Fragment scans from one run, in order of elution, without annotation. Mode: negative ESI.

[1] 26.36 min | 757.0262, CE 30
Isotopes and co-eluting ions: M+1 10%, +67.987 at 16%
265.008 100
347.011 100
141.017 97
183.005 55
223.021 19
429.015 11
100.934 7
305.023 7
137.140 6
437.034 6

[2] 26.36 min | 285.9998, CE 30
59.014 100
59.428 25
91.822 24
61.189 23
69.251 22
84.600 22
51.209 21
50.806 21

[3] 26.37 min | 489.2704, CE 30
59.014 100
87.009 73
100.934 61
242.967 55
243.014 47
105.079 46
158.976 46
161.011 45
477.217 41
139.178 40
174.873 38

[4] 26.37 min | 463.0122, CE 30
217.003 100
59.014 17
454.500 13
147.898 12
158.975 12
97.927 10

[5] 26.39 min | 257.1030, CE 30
257.103 100
87.009 72

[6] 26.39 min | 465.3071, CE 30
59.014 100
61.988 59
405.284 55
416.181 37

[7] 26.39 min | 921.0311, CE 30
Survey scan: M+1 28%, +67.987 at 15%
347.009 100
141.017 73
100.933 52
714.935 52
195.056 49
512.698 48
418.104 45

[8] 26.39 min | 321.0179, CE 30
141.017 100
59.014 77
75.009 61
157.012 55

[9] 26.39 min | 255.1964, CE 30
255.199 100
173.046 35
172.957 27

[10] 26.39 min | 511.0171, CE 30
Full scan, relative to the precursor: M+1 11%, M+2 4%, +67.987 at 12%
141.017 100
183.005 59
265.009 28
101.002 15
61.988 11
97.066 8
218.005 8
308.284 7
248.797 7
104.924 6

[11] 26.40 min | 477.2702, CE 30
59.014 100
52.995 60
64.971 58
438.950 55
106.845 55

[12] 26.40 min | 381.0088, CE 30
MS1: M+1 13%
217.004 100
61.988 27
58.237 21
99.912 21
206.704 20
96.273 19
149.276 19
57.366 19

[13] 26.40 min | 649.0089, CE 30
141.017 100
100.934 82
157.012 72
158.975 46
578.910 30
250.059 24
210.180 24
230.777 24

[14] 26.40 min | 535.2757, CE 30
100.933 100
268.400 62
253.513 55
210.345 50
99.046 47
416.519 46

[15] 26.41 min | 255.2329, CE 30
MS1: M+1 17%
255.233 100
173.046 1
172.958 1
87.009 1
154.947 1

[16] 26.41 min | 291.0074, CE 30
127.002 100
59.014 55
61.988 48
141.016 34
90.014 29

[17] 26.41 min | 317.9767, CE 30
59.014 100
235.976 29
295.120 26
83.878 24
62.894 22

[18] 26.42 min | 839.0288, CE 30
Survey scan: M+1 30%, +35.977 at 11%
430.983 100
306.997 75
512.988 50
141.017 48
348.983 46
266.982 39
183.005 33
494.223 31
265.012 27
667.106 25
409.884 24
389.000 23
91.879 22

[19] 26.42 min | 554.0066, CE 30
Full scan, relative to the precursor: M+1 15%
143.992 100
61.988 62
141.017 36
466.663 35
370.843 33
364.688 31
130.116 29
69.942 28

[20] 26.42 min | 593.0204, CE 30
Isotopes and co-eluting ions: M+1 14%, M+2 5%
141.017 100
100.934 42
77.095 39
81.327 35
161.769 29

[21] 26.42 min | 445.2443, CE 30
59.014 100
156.496 47
166.406 45
99.387 44
281.368 44
58.998 43
103.082 41
103.163 40
83.753 39

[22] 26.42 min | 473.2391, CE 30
59.014 100
109.068 65
293.290 61
61.033 61
62.072 58

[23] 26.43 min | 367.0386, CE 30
121.030 100
209.276 52
206.239 52
89.209 51
285.443 50
196.077 49
52.326 48

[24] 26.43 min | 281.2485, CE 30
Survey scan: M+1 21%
281.249 100
208.237 2
116.972 2
219.211 2

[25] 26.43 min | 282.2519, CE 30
200.945 100
282.253 76
59.014 9
235.072 6

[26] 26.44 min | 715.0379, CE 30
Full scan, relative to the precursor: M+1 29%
141.017 100
100.934 28
223.023 27
618.532 19

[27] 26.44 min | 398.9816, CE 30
59.014 100
131.415 76
56.505 75
85.004 62
95.689 61
85.393 61
69.994 58
91.743 57
103.234 57
86.506 56

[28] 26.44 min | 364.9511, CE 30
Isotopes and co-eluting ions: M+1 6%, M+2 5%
200.945 100
282.949 17
362.226 6

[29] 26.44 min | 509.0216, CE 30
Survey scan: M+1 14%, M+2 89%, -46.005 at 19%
141.016 100
61.988 23
140.151 19
58.572 19
128.305 18
263.453 17
56.266 17
254.700 16

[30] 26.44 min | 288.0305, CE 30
59.014 100
227.972 13
174.225 6
114.034 6

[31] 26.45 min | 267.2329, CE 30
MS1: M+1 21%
267.232 100
97.425 7

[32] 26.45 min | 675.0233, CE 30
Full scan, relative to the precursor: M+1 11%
265.008 100
141.016 100
183.006 72
158.976 62
465.951 54
95.878 52
451.866 51

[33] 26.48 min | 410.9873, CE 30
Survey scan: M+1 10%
246.981 100
61.988 25
245.236 21
119.984 19

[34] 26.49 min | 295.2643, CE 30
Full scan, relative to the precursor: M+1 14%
295.264 100
83.583 15
70.477 14
56.683 13

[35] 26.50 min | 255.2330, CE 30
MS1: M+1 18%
255.233 100
172.958 2
154.947 1
238.869 1
173.045 1
239.870 1
87.009 1

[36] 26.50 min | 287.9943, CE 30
59.014 100
130.834 13
94.058 13
80.003 12

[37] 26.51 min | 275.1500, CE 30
59.014 100
275.153 73
242.868 72
205.864 49

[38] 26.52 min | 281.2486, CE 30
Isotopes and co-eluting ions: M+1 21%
281.249 100
116.973 1

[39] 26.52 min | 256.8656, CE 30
256.868 100
240.871 57
87.009 51
57.035 39
68.092 35
129.036 35
202.957 31

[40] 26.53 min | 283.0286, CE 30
200.945 100
201.025 68
59.014 18
236.247 7
130.004 7

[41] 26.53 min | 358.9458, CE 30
59.014 100
248.642 33
73.716 26
67.280 24
52.344 24
131.132 22

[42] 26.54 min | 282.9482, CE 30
200.945 100
201.025 84
59.014 29
99.045 9
208.031 8

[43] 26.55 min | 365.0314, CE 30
200.945 100
201.026 92
282.952 21
195.835 13
353.932 10

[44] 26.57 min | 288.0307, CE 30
59.014 100
227.974 14
216.074 7
72.782 6
114.729 6
65.709 6
72.838 6

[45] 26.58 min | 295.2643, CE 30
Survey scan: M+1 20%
295.264 100
80.268 14
122.204 13
208.003 13
59.165 12
115.825 12

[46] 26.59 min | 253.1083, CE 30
209.156 100
106.158 65
56.599 55
54.414 54
186.974 50

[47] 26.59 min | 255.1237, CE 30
87.009 100

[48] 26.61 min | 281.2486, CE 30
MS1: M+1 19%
281.249 100
116.972 1
199.098 1

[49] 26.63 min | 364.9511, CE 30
201.025 100
200.945 96
111.835 19
88.413 18
99.488 18
58.111 17

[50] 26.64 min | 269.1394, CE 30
146.106 100

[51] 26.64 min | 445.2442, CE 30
59.014 100
62.117 47
148.634 45
261.273 42
247.227 41
115.228 41
235.429 41
79.609 39
81.835 39

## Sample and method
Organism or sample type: Caenorhabditis elegans
MS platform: Thermo Orbitrap ID-X Tribrid
Run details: time: day 1 adult; medium: NGM plates with OP50, 51 mM NaCl; method: negative mode lipidomics, C18; material: whole worms (day 1 adults); genotype: wild type; chromatography: Reversed phase; Thermo Accucore Vanquish C18+ UHPLC (100 x 2.1mm, 1.5um)
Dataset: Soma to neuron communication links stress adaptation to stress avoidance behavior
